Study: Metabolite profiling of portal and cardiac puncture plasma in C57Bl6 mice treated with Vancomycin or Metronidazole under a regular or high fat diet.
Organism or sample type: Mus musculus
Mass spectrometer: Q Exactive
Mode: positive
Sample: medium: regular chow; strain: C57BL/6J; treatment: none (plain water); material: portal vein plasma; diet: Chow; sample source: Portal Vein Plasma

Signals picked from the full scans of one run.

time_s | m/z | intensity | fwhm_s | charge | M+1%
243 | 503.865 | 4.8e5 | 2 | - | -
243 | 178.052 | 4.7e5 | 2 | - | -
243 | 153.090 | 4.4e5 | 5 | - | -
243 | 505.863 | 4.0e5 | 3 | - | -
243 | 172.096 | 2.0e5 | 5 | - | -
243 | 130.049 | 1.2e6 | 11 | 1 | 7
243 | 116.070 | 8.0e5 | 6 | - | -
243 | 717.194 | 3.5e5 | 3 | 1 | 57
243 | 664.192 | 2.1e5 | 5 | - | -
244 | 136.061 | 1.5e6 | 10 | - | -
244 | 697.205 | 3.9e5 | 5 | 1 | 52
244 | 134.059 | 3.2e5 | 3 | - | -
244 | 284.052 | 3.2e5 | 5 | - | -
244 | 480.833 | 3.1e5 | 15 | 1 | 19
244 | 652.148 | 2.4e5 | 10 | 1 | 38
244 | 183.075 | 2.3e5 | 7 | - | -
244 | 231.071 | 2.3e5 | 4 | - | -
244 | 278.104 | 2.2e5 | 8 | - | -
244 | 302.062 | 2.2e5 | 5 | - | -
244 | 194.047 | 1.3e6 | 6 | - | -
244 | 669.174 | 1.1e6 | 10 | 1 | 42
244 | 188.073 | 8.3e5 | 7 | - | -
244 | 251.089 | 8.3e5 | 6 | - | -
244 | 667.135 | 4.1e5 | 11 | - | -
244 | 679.121 | 4.1e5 | 9 | - | -
244 | 327.137 | 3.0e5 | 7 | - | -
244 | 279.157 | 2.2e5 | 14 | - | -
244 | 467.149 | 2.1e5 | 5 | - | -
245 | 115.045 | 2.1e5 | 2 | - | -
245 | 632.165 | 2.2e5 | 5 | - | -
245 | 682.121 | 2.1e5 | 5 | - | -
245 | 128.106 | 1.9e5 | 10 | - | -
245 | 133.054 | 3.4e5 | 3 | - | -
245 | 264.132 | 2.6e5 | 10 | - | -
245 | 668.141 | 2.6e5 | 9 | - | -
245 | 225.158 | 2.0e5 | 7 | - | -
246 | 616.171 | 1.3e6 | 10 | - | -
246 | 107.052 | 5.9e5 | 11 | - | -
246 | 382.168 | 2.8e5 | 4 | - | -
246 | 116.053 | 1.5e6 | 3 | - | -
246 | 74.096 | 1.1e6 | 43 | - | -
246 | 214.179 | 3.6e5 | 9 | 1 | 16
246 | 133.064 | 2.7e5 | 2 | - | -
246 | 232.189 | 2.6e5 | 9 | - | -
246 | 203.076 | 2.2e5 | 8 | - | -
246 | 664.155 | 2.6e5 | 6 | - | -
247 | 717.158 | 2.6e5 | 7 | 1 | 41
247 | 617.174 | 4.4e5 | 11 | 1 | 28
247 | 496.763 | 3.4e5 | 9 | - | -
247 | 116.053 | 1.8e6 | 2 | - | -
247 | 115.045 | 2.6e5 | 3 | - | -
247 | 128.045 | 2.1e5 | 9 | - | -
247 | 141.017 | 1.9e6 | 3 | - | -
247 | 474.840 | 3.3e5 | 14 | - | -
248 | 342.246 | 3.6e5 | 12 | - | -
249 | 74.096 | 1.1e6 | 2 | - | -
249 | 483.791 | 3.8e5 | 10 | - | -
249 | 749.225 | 2.4e5 | 7 | - | -
249 | 174.956 | 2.0e5 | 9 | - | -
249 | 478.791 | 1.4e6 | 9 | 1 | 11
249 | 484.785 | 1.3e6 | 9 | - | -
250 | 481.793 | 3.9e5 | 9 | - | -
250 | 498.761 | 3.6e5 | 9 | - | -
250 | 360.066 | 2.7e5 | 7 | - | -
250 | 155.042 | 1.8e6 | 8 | 1 | 5
250 | 510.202 | 2.4e5 | 4 | - | -
250 | 265.112 | 9.2e5 | 7 | - | -
250 | 147.075 | 7.6e5 | 10 | - | -
250 | 441.326 | 5.2e5 | 10 | 1 | 16
250 | 748.222 | 5.0e5 | 7 | - | -
250 | 279.132 | 4.6e5 | 9 | 1 | 19
250 | 116.046 | 4.4e5 | 7 | - | -
250 | 162.054 | 3.2e5 | 11 | - | -
250 | 369.348 | 2.1e5 | 3 | - | -
251 | 178.117 | 1.3e6 | 5 | - | -
251 | 499.368 | 3.0e5 | 11 | - | -
251 | 274.126 | 4.6e5 | 11 | - | -
252 | 116.053 | 2.7e6 | 2 | 1 | 3
252 | 195.112 | 2.3e5 | 11 | - | -
252 | 162.021 | 2.3e5 | 10 | - | -
252 | 267.057 | 2.2e6 | 8 | 1 | 9
252 | 135.064 | 8.9e5 | 2 | - | -
252 | 134.057 | 8.3e5 | 9 | - | -
252 | 295.126 | 5.8e5 | 9 | - | -
252 | 470.347 | 4.5e5 | 12 | 2 | 44
252 | 73.039 | 4.4e5 | 8 | - | -
252 | 400.287 | 2.2e5 | 11 | - | -
252 | 265.080 | 2.0e5 | 16 | - | -
252 | 72.044 | 2.6e5 | 8 | - | -
252 | 176.037 | 2.3e5 | 7 | - | -
253 | 86.096 | 4.0e5 | 1 | - | -
253 | 202.070 | 3.9e5 | 12 | - | -
253 | 288.111 | 2.4e5 | 6 | - | -
254 | 158.080 | 1.5e6 | 7 | - | -
254 | 271.090 | 2.7e5 | 9 | - | -
254 | 234.132 | 2.5e5 | 9 | - | -
254 | 441.828 | 2.4e5 | 6 | 2 | 30
254 | 74.096 | 1.4e6 | 6 | - | -
254 | 204.085 | 1.4e6 | 11 | 1 | 11
254 | 146.055 | 3.5e5 | 4 | - | -
254 | 126.054 | 2.2e5 | 10 | - | -
254 | 104.045 | 2.2e5 | 7 | - | -
254 | 287.108 | 2.1e6 | 7 | - | -
254 | 194.065 | 1.3e6 | 16 | 1 | 10
254 | 176.091 | 5.4e5 | 6 | - | -
254 | 503.865 | 4.5e5 | 5 | - | -
254 | 212.111 | 2.3e5 | 5 | - | -
254 | 328.134 | 2.1e5 | 6 | - | -
255 | 177.038 | 1.8e6 | 7 | 1 | 7
255 | 282.152 | 1.5e6 | 8 | - | -
255 | 310.183 | 1.0e6 | 6 | - | -
255 | 218.064 | 9.3e5 | 8 | - | -
255 | 247.116 | 6.1e5 | 8 | 1 | 13
255 | 505.863 | 4.4e5 | 6 | - | -
255 | 264.088 | 3.7e5 | 9 | - | -
255 | 250.986 | 2.9e5 | 14 | - | -
255 | 85.039 | 2.2e5 | 13 | - | -
255 | 136.038 | 2.2e5 | 7 | - | -
255 | 113.023 | 4.6e5 | 7 | - | -
255 | 180.101 | 2.7e5 | 7 | - | -
255 | 395.045 | 2.2e5 | 28 | - | -
255 | 298.094 | 2.1e5 | 7 | - | -
255 | 169.035 | 1.7e6 | 1 | - | -
255 | 442.057 | 3.7e5 | 29 | - | -
255 | 123.007 | 3.2e5 | 7 | - | -
255 | 212.075 | 2.6e5 | 7 | - | -
256 | 198.075 | 1.1e6 | 9 | - | -
256 | 248.093 | 4.2e5 | 8 | - | -
256 | 212.148 | 3.7e5 | 13 | - | -
256 | 209.054 | 1.9e6 | 7 | - | -
256 | 85.028 | 8.6e5 | 10 | - | -
256 | 184.059 | 7.9e5 | 17 | 1 | 12
256 | 499.054 | 6.8e5 | 29 | - | -
256 | 154.060 | 6.4e5 | 10 | - | -
256 | 144.065 | 6.2e5 | 11 | - | -
256 | 497.057 | 6.1e5 | 28 | - | -
256 | 200.054 | 3.8e5 | 8 | - | -
256 | 286.101 | 3.7e5 | 9 | - | -
256 | 164.037 | 3.6e5 | 9 | - | -
256 | 170.080 | 3.4e5 | 10 | - | -
256 | 374.090 | 3.2e5 | 7 | - | -
256 | 146.055 | 2.6e5 | 3 | - | -
256 | 229.105 | 2.4e5 | 8 | - | -
256 | 95.012 | 5.4e5 | 8 | - | -
256 | 397.924 | 1.5e6 | 7 | 1 | 10
256 | 217.103 | 5.2e5 | 7 | - | -
257 | 74.096 | 1.5e6 | 3 | - | -
257 | 180.064 | 2.4e5 | 9 | - | -
257 | 446.051 | 1.1e6 | 29 | - | -
257 | 155.044 | 6.8e5 | 5 | - | -
257 | 395.926 | 6.7e5 | 7 | 1 | 14
257 | 501.051 | 5.9e5 | 29 | - | -
257 | 179.044 | 4.8e5 | 8 | - | -
257 | 283.048 | 3.7e5 | 28 | - | -
257 | 719.052 | 3.5e5 | 28 | - | -
257 | 288.142 | 2.7e5 | 10 | - | -
257 | 190.070 | 2.0e5 | 9 | - | -
258 | 503.048 | 2.6e5 | 28 | - | -
258 | 138.054 | 1.6e6 | 9 | 1 | 8
258 | 340.044 | 1.3e6 | 28 | - | -
258 | 448.048 | 6.7e5 | 29 | - | -
258 | 342.041 | 5.5e5 | 27 | - | -
258 | 168.065 | 4.6e5 | 9 | - | -
258 | 242.064 | 3.3e5 | 8 | 1 | 29
258 | 450.045 | 2.9e5 | 29 | - | -
259 | 283.173 | 2.6e5 | 64 | - | -
259 | 709.066 | 7.4e5 | 28 | - | -
259 | 166.085 | 2.2e5 | 7 | - | -
259 | 338.047 | 1.7e6 | 28 | - | -
259 | 186.075 | 1.3e6 | 10 | 1 | 9
259 | 177.042 | 5.7e5 | 26 | - | -
259 | 179.039 | 5.2e5 | 27 | - | -
259 | 152.070 | 2.6e5 | 8 | - | -
260 | 286.074 | 9.9e5 | 8 | 1 | 8
260 | 287.042 | 3.6e5 | 28 | - | -
260 | 711.063 | 1.5e6 | 28 | - | -
260 | 717.054 | 8.3e5 | 28 | - | -
260 | 492.862 | 2.7e5 | 9 | - | -
260 | 495.060 | 2.1e5 | 28 | - | -
260 | 713.060 | 1.8e6 | 29 | 1 | 11
260 | 444.054 | 9.6e5 | 29 | - | -
260 | 393.047 | 4.0e5 | 28 | - | -
261 | 521.883 | 2.2e5 | 8 | - | -
261 | 100.075 | 4.1e5 | 7 | - | -
261 | 186.061 | 2.4e5 | 8 | - | -
261 | 707.069 | 2.1e5 | 26 | - | -
261 | 176.054 | 2.1e6 | 9 | 1 | 7
261 | 158.044 | 1.3e6 | 10 | 1 | 9
261 | 336.050 | 8.2e5 | 28 | - | -
261 | 285.045 | 5.7e5 | 27 | - | -
261 | 276.142 | 4.8e5 | 9 | - | -
261 | 391.050 | 4.0e5 | 29 | - | -
261 | 118.085 | 3.3e5 | 5 | - | -
261 | 170.032 | 2.7e5 | 9 | - | -
262 | 127.111 | 1.4e6 | 12 | 1 | 9
262 | 210.061 | 9.8e5 | 7 | 1 | 7
262 | 170.038 | 9.9e5 | 9 | - | -
262 | 521.381 | 3.2e5 | 9 | 1 | 27
263 | 463.339 | 4.8e5 | 9 | 2 | 54
263 | 492.360 | 4.7e5 | 9 | - | -
